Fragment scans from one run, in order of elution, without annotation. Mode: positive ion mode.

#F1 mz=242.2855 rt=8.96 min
ProductMz I
85.100    14
111.117   8
117.958   6
124.989   7
128.060   10
130.923   11
131.000   11
167.022   8
189.055   9
190.041   8
242.282   100

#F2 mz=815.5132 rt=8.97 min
ProductMz I
184.073   30
185.079   2
342.302   2
627.530   3
628.535   2
729.402   3
811.554   5
811.609   3
812.543   2
812.620   7
813.565   2
813.625   2
813.678   5
815.514   100

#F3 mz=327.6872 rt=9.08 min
ProductMz I
77.005    25
104.107   12
130.998   11
167.024   14
184.072   14
185.103   12
284.153   11
291.167   29
292.341   11
299.678   54
307.164   13
307.666   14
309.184   11
327.690   100

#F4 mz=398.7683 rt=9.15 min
ProductMz I
86.097    15
184.074   11
246.987   11
313.198   11
319.391   12
331.215   19
332.225   12
337.208   100
337.731   11
338.210   26
339.222   31
355.206   15
357.227   17
398.768   52

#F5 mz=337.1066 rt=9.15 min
ProductMz I
125.022   11
166.981   7
167.032   7
181.047   7
226.176   12
237.967   7
247.136   11
250.997   10
259.100   7
261.199   8
277.177   7
279.071   10
295.131   7
337.105   100

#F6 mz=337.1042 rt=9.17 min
ProductMz I
104.106   9
111.117   7
123.039   9
184.075   8
190.994   7
221.991   8
247.062   8
258.248   8
260.799   7
263.002   8
290.873   8
306.079   7
327.664   12
337.106   100

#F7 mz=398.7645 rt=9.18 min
ProductMz I
86.081    12
184.076   12
313.203   28
319.199   13
331.220   42
337.176   13
337.210   100
338.212   20
339.220   33
355.212   28
356.217   19
357.235   15
366.154   12
398.765   69

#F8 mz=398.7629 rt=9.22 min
ProductMz I
101.011   12
158.981   11
184.076   12
318.229   14
319.193   26
324.852   13
331.221   25
337.208   100
338.209   25
339.222   37
355.225   11
356.207   11
357.228   19
398.758   33

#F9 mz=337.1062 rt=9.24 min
ProductMz I
79.053    8
152.065   7
166.969   5
189.161   10
225.119   6
227.069   9
243.232   7
261.215   6
262.981   7
275.097   7
304.103   5
315.105   5
335.186   5
337.106   100

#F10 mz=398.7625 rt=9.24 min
ProductMz I
110.974   18
124.957   14
181.024   15
194.079   15
320.209   28
321.214   16
324.198   16
331.215   42
337.202   97
338.211   26
339.222   52
340.230   21
357.231   16
398.766   100

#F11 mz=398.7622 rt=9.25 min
ProductMz I
86.096    13
163.017   19
164.021   13
180.959   12
227.085   11
319.199   27
331.207   19
337.205   100
338.206   20
339.220   44
355.215   13
370.931   11
397.248   14
398.762   65

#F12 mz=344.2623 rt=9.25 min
ProductMz I
87.025    8
95.084    8
119.085   8
120.089   5
136.077   6
145.034   10
145.099   5
194.163   5
207.015   5
240.268   25
246.947   5
252.267   5
298.254   11
344.261   100

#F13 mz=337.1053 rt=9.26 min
ProductMz I
82.944    7
99.985    8
191.018   7
221.036   8
258.225   7
262.108   10
288.851   8
298.087   15
304.120   9
307.135   9
335.205   24
337.106   100

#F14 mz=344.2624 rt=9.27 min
ProductMz I
83.086    10
86.990    5
87.027    7
116.048   4
122.031   6
240.270   30
241.275   6
254.928   4
281.235   8
298.250   9
311.264   5
327.239   12
342.254   4
344.261   100

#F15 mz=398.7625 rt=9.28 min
ProductMz I
86.092    13
163.016   30
184.072   26
198.968   13
278.090   11
319.196   12
331.216   35
331.946   15
337.167   17
337.208   100
339.220   32
357.224   17
360.268   13
398.761   77

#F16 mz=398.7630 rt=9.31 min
ProductMz I
86.099    22
163.021   36
172.961   13
313.224   10
319.196   11
331.220   29
337.207   100
338.206   24
339.220   65
340.233   11
357.235   14
379.862   13
397.247   11
398.763   17

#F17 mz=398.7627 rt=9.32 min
ProductMz I
81.069    6
134.104   6
331.216   8
337.205   100
338.205   12
339.221   40
340.220   7
355.214   23
356.224   9
356.790   7
357.233   19
361.235   8
362.235   6
398.761   52

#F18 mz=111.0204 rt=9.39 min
ProductMz I
83.998    12
88.003    37
96.007    8
97.009    100
98.007    10
106.013   21
107.014   9
109.016   13
111.018   12

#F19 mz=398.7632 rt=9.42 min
ProductMz I
125.000   19
163.016   15
227.140   10
275.939   12
311.197   22
313.203   12
331.218   36
331.273   9
337.143   14
337.203   100
338.213   22
339.222   18
355.215   29
398.758   87

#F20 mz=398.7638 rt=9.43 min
ProductMz I
97.107    8
163.016   8
243.096   9
312.191   11
316.958   9
319.193   31
331.225   27
337.108   15
337.204   100
338.206   9
339.218   44
340.199   10
342.211   9
398.765   48

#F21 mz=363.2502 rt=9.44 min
ProductMz I
129.071   6
138.060   5
167.000   5
205.015   8
252.902   7
261.033   5
265.152   7
266.134   5
281.069   7
296.029   9
315.259   7
360.103   6
361.258   7
363.246   100

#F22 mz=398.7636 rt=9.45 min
ProductMz I
83.084    12
163.008   12
180.952   16
184.074   39
319.194   13
331.217   23
337.109   12
337.204   100
338.205   19
339.216   24
355.220   27
356.220   19
357.231   33
398.764   86

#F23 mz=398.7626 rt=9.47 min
ProductMz I
86.098    19
125.002   19
184.073   12
200.078   9
271.134   8
319.198   12
331.214   30
337.208   100
338.204   16
339.220   17
340.216   17
355.217   21
357.236   9
398.764   64

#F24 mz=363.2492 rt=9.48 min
ProductMz I
153.017   7
184.975   4
189.129   6
221.077   6
288.923   6
305.253   6
326.946   11
339.224   4
361.199   5
363.250   100

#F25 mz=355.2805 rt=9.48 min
ProductMz I
117.070   7
147.081   6
147.117   8
160.973   6
185.955   7
190.966   6
210.041   6
220.830   9
307.945   8
323.244   6
331.235   6
331.317   7
352.353   6
355.283   100

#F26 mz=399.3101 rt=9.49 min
ProductMz I
163.016   8
181.028   11
184.077   11
319.201   8
331.216   9
337.206   69
338.209   11
339.224   28
340.227   10
355.218   12
357.237   12
358.243   13
378.391   9
399.307   100

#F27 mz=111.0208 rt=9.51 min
ProductMz I
78.999    22
88.004    100
93.022    36
97.011    27
98.008    21
99.016    51
100.104   28
101.956   35
106.015   63
108.844   15
109.023   49

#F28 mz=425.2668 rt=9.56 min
ProductMz I
85.027    3
144.102   1
149.014   1
174.992   1
184.073   1
221.125   1
299.974   1
313.092   1
320.300   1
369.294   2
376.775   1
422.759   4
423.260   2
425.267   100

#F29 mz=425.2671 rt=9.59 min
ProductMz I
85.028    5
86.096    2
99.108    2
130.989   2
293.964   2
311.177   2
339.213   2
340.825   2
354.371   2
369.300   2
390.991   2
395.978   2
423.763   4
425.267   100

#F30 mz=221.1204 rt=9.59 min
ProductMz I
82.943    11
100.992   9
131.004   18
133.101   11
149.017   9
153.076   14
159.114   9
171.014   7
177.953   7
179.121   12
191.022   10
203.139   10
221.122   100

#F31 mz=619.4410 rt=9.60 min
ProductMz I
184.071   6
227.929   2
245.236   3
287.951   5
304.059   3
333.948   3
337.196   3
460.214   2
539.183   3
540.024   5
568.545   2
575.609   3
616.490   2
619.442   100

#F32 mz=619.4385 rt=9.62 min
ProductMz I
184.073   6
204.972   4
225.932   5
269.934   8
331.950   4
337.210   4
371.820   4
417.118   4
426.267   5
455.996   7
475.988   6
616.497   6
616.580   7
619.442   100

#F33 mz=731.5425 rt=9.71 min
ProductMz I
125.002   4
184.074   100
185.076   8
377.266   27
378.266   7

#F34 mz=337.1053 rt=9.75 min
ProductMz I
131.003   10
142.976   8
167.024   8
176.983   7
198.995   6
223.017   8
231.040   8
241.009   7
279.081   7
315.965   7
335.217   12
335.246   24
335.302   8
337.105   100

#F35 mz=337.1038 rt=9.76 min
ProductMz I
123.036   5
155.001   5
157.014   5
191.059   5
241.027   5
242.850   4
247.158   3
248.973   3
265.060   3
317.186   4
320.262   5
335.227   9
335.256   39
337.107   100

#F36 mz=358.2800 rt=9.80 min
ProductMz I
76.020    11
97.100    8
101.043   8
109.099   9
134.030   10
188.073   15
205.114   8
254.282   24
269.228   8
334.312   9
335.190   9
340.153   8
356.295   27
358.280   100

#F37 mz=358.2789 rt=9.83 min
ProductMz I
95.079    9
97.101    7
158.017   8
183.142   9
200.123   11
229.071   7
254.276   12
277.071   7
312.277   13
331.303   9
333.298   12
335.149   8
356.285   14
358.279   100

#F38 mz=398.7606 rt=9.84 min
ProductMz I
86.094    19
184.073   22
197.931   8
215.886   7
319.195   15
331.216   17
337.202   100
338.210   25
339.226   20
340.221   13
355.212   11
357.230   19
358.229   10
398.763   20

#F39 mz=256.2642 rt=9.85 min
ProductMz I
110.101   3
116.075   11
157.014   5
199.082   6
232.124   3
233.928   5
239.043   3
250.918   4
256.265   100

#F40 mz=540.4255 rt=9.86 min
ProductMz I
155.066   7
165.089   7
169.090   15
184.070   18
270.279   54
271.284   14
319.201   14
399.770   11
410.002   8
417.175   7
501.065   8
507.466   8
522.517   8
540.423   100

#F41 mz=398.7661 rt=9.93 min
ProductMz I
85.027    14
86.099    13
118.923   18
163.015   23
166.063   16
311.166   16
319.209   21
320.197   22
337.161   13
337.201   57
338.210   41
339.221   100
340.224   31
357.235   23

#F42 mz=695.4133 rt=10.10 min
ProductMz I
184.069   4
307.113   3
331.370   3
337.202   3
340.226   3
367.200   9
471.107   3
478.338   4
597.302   3
612.323   3
641.333   8
692.466   7
693.415   4
695.411   100

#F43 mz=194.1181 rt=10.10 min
ProductMz I
116.962   8
152.113   14
172.938   14
194.115   100

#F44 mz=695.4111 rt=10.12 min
ProductMz I
123.023   6
184.076   10
257.939   6
367.193   7
385.201   6
390.771   7
437.785   6
549.920   7
563.257   6
612.190   6
613.329   6
691.446   8
692.455   13
695.419   100

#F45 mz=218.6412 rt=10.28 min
ProductMz I
95.090    9
107.083   5
131.006   6
135.115   7
135.925   6
149.010   30
149.128   9
159.014   9
194.996   11
207.133   100
209.129   9
216.136   11
217.106   16

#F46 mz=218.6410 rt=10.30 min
ProductMz I
83.083    15
111.112   12
118.963   8
130.999   14
149.010   28
167.016   14
171.950   8
185.037   9
194.968   12
198.131   23
206.129   10
207.131   100
208.141   13
209.199   11

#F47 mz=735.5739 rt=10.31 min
ProductMz I
125.001   5
184.074   100
185.078   5
379.282   75
380.286   16
732.555   6
732.603   6
733.552   3
733.609   2
735.572   11

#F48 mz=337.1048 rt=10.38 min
ProductMz I
149.027   9
165.001   11
203.020   8
205.025   9
250.995   9
275.192   10
279.228   9
306.014   6
306.908   9
312.901   7
318.134   7
319.959   9
335.263   5
337.106   100

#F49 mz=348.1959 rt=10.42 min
ProductMz I
161.132   5
162.113   6
175.005   7
201.187   7
203.145   6
219.173   21
242.907   7
245.194   6
278.054   6
289.928   6
315.110   6
322.147   8
335.143   8
348.196   100

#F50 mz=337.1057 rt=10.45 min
ProductMz I
171.135   12
176.911   10
224.896   10
243.036   12
264.889   8
276.932   9
281.291   8
289.183   9
289.245   18
319.231   14
320.112   9
334.890   8
335.221   9
337.105   100

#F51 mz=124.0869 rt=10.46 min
ProductMz I
116.973   14
124.088   100

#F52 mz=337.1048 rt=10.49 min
ProductMz I
137.061   11
227.058   8
295.152   4
296.895   8
313.961   8
321.140   7
330.785   8
337.105   100

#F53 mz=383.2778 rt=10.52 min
ProductMz I
111.116   8
123.054   14
159.044   9
183.964   9
218.963   10
239.274   7
264.264   8
273.288   7
281.302   8
351.174   7
361.185   6
375.980   11
381.259   17
383.278   100

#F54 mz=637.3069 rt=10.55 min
ProductMz I
147.118   13
175.014   9
184.075   7
231.085   6
337.025   32
393.086   16
394.089   6
444.098   5
525.181   21
526.187   12
527.188   7
581.244   100
582.249   27
637.303   95

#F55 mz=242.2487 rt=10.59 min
ProductMz I
83.083    4
84.087    3
92.948    3
95.084    3
97.101    3
99.115    4
140.896   2
182.060   4
204.884   3
233.892   3
238.872   3
242.249   100

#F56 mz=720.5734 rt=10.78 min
ProductMz I
125.001   7
184.074   100
185.079   4
313.972   2
579.522   2
718.534   4
718.569   3

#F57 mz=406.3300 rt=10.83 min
ProductMz I
113.007   11
133.087   10
176.988   9
184.072   29
186.890   10
217.965   9
225.085   10
264.260   16
305.250   11
337.141   10
341.793   9
354.195   9
360.328   21
406.329   100

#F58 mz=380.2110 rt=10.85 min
ProductMz I
174.992   16
176.041   10
176.988   17
179.041   9
185.006   27
187.004   18
191.063   8
217.038   13
223.099   9
244.056   9
339.182   15
357.194   100
358.197   13
359.199   24

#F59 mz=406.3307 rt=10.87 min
ProductMz I
127.002   7
162.993   11
167.016   9
170.994   8
184.073   29
195.941   8
201.000   8
268.970   8
324.215   8
331.216   10
337.108   10
356.273   8
360.331   26
406.334   100

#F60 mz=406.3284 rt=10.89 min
ProductMz I
83.085    10
184.072   35
211.083   10
225.075   11
240.039   15
264.267   19
335.146   16
339.226   15
360.283   12
377.785   19
379.216   10
384.987   12
386.335   10
406.328   100

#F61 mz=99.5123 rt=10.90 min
ProductMz I
74.938    26
97.010    100
97.996    33

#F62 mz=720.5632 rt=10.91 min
ProductMz I
125.001   6
184.074   100
185.075   9
577.528   5
718.571   4
720.558   30

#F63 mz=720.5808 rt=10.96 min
ProductMz I
124.999   4
184.074   100
185.076   13
718.563   2
720.582   21

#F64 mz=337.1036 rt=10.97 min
ProductMz I
109.101   11
151.148   8
167.071   13
170.872   9
189.010   7
239.048   11
240.228   7
275.194   12
296.293   8
304.885   6
317.221   7
321.218   9
335.201   4
337.106   100

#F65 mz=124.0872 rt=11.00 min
ProductMz I
101.950   12
124.087   100

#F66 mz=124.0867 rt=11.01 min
ProductMz I
115.964   15
124.086   100

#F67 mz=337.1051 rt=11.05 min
ProductMz I
86.096    12
143.001   9
167.002   7
189.009   7
219.958   4
233.144   7
246.897   5
293.827   7
299.158   6
302.169   11
335.147   6
335.240   6
337.104   100

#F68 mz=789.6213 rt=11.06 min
ProductMz I
125.000   3
184.074   100
185.077   8
785.591   5
786.599   23
787.605   11
787.669   5
789.620   4

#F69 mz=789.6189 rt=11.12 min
ProductMz I
125.000   3
184.074   100
185.078   7
785.588   5
786.601   23
787.606   10
787.659   3
789.622   4

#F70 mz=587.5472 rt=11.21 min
ProductMz I
117.088   4
256.168   5
282.267   4
335.132   5
371.256   6
421.753   7
429.757   5
446.182   4
447.285   4
478.327   5
546.191   5
548.999   4
584.896   6
587.546   100

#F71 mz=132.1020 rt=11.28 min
ProductMz I
78.998    32
79.997    26
86.094    96
88.073    21
97.011    70
109.016   29
115.964   97
132.104   100

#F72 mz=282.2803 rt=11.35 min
ProductMz I
109.102   7
220.846   7
228.892   7
231.865   9
233.902   6
234.901   7
242.285   5
243.924   6
245.204   6
258.902   6
261.893   6
264.259   8
279.917   8
282.282   100

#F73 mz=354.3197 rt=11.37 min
ProductMz I
77.003    28
95.015    12
103.061   11
117.075   12
131.089   20
149.104   12
184.079   14
301.267   13
313.296   17
331.305   93
332.307   45
334.902   15
349.334   18
354.319   100

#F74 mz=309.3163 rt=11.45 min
ProductMz I
84.045    11
85.104    24
107.064   6
109.103   8
123.120   10
190.984   11
243.926   8
244.850   5
264.181   5
270.287   21
271.287   28
278.196   9
289.925   6
309.316   100

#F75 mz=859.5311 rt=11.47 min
ProductMz I
87.042    10
125.062   6
184.076   34
203.182   6
269.222   6
283.996   8
313.271   14
599.508   100
600.510   36
601.524   17
603.490   5
603.535   14
856.535   6
859.536   10

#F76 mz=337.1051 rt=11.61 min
ProductMz I
135.121   10
256.242   9
259.030   6
289.918   5
291.192   7
297.311   4
297.732   7
298.020   5
298.314   52
299.311   10
299.995   4
335.220   5
335.311   14
337.106   100

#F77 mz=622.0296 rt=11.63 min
ProductMz I
87.044    11
117.091   12
241.195   4
250.931   4
292.924   5
351.957   4
413.978   7
472.934   4
477.988   6
535.162   4
540.010   8
619.361   7
620.368   7
622.028   100

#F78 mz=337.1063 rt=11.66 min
ProductMz I
100.110   5
109.102   5
136.041   7
179.174   6
248.177   9
255.862   7
283.050   4
298.313   21
299.316   5
316.720   5
321.327   7
323.129   4
324.218   10
337.106   100

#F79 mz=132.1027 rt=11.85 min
ProductMz I
79.997    12
86.096    66
87.104    19
89.003    13
96.993    7
97.008    9
98.009    26
109.020   18
112.018   14
118.024   27
121.964   28
132.104   100

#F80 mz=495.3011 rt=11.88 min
ProductMz I
169.058   2
184.072   6
206.043   2
233.948   3
240.269   2
248.178   3
271.306   2
277.131   2
307.134   2
326.880   2
355.277   2
401.663   2
492.585   2
495.300   100

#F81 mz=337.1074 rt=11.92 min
ProductMz I
97.098    8
105.067   6
122.105   11
128.106   12
128.148   6
200.204   7
209.079   6
213.873   7
218.872   7
237.071   7
243.904   8
280.896   6
335.221   7
337.105   100

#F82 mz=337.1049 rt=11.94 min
ProductMz I
100.072   12
124.115   11
163.144   12
320.802   6
321.320   7
321.775   5
337.103   100

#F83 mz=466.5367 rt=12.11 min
ProductMz I
86.097    3
117.093   2
163.009   2
165.028   3
237.040   2
339.171   2
347.121   2
378.323   2
401.799   2
412.251   2
412.313   2
452.155   4
462.722   2
466.535   100

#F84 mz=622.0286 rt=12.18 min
ProductMz I
127.111   3
203.129   4
235.173   4
262.255   3
393.972   8
475.997   6
477.988   3
540.010   7
573.369   3
574.386   3
602.613   3
619.364   12
620.357   6
622.028   100

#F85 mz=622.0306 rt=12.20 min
ProductMz I
145.104   4
224.976   5
233.176   4
262.255   11
290.928   4
328.962   4
415.964   6
455.992   4
540.011   8
573.360   5
601.503   4
618.420   4
619.375   11
622.027   100

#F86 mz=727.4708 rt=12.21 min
ProductMz I
87.044    7
184.073   4
383.139   2
440.199   3
608.393   2
685.436   100
686.437   41
687.443   11
703.438   2
704.469   4
704.974   3
724.998   8
725.491   12
727.474   65

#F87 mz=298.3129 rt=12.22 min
ProductMz I
111.077   9
184.888   6
214.983   11
216.125   10
225.040   10
250.207   12
255.284   11
257.246   8
265.020   10
267.861   9
287.231   6
298.315   100

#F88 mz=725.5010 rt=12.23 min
ProductMz I
87.044    6
184.075   8
439.201   4
495.269   5
551.328   4
552.331   3
607.385   6
663.453   12
664.459   9
685.436   100
686.440   32
687.442   7
704.462   3
725.499   11

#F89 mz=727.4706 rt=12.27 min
ProductMz I
87.043    3
184.074   4
607.394   3
664.456   6
685.436   100
686.440   40
687.442   11
725.001   5
725.499   5
727.472   28

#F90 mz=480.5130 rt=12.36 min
ProductMz I
197.926   2
199.005   2
217.008   2
228.235   4
242.252   2
256.265   3
257.269   2
275.261   2
293.983   2
441.301   9
442.302   2
477.397   2
478.410   2
480.514   100

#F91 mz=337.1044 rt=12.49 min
ProductMz I
97.066    8
101.069   4
111.116   8
139.988   10
167.002   5
195.119   12
202.128   8
256.925   10
308.903   6
335.181   6
335.214   15
337.103   100

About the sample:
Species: Mus musculus
Instrument: Bruker impact HD (Q-TOF)
This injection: time: embryonic day 17.5; material: fetal liver
Dataset: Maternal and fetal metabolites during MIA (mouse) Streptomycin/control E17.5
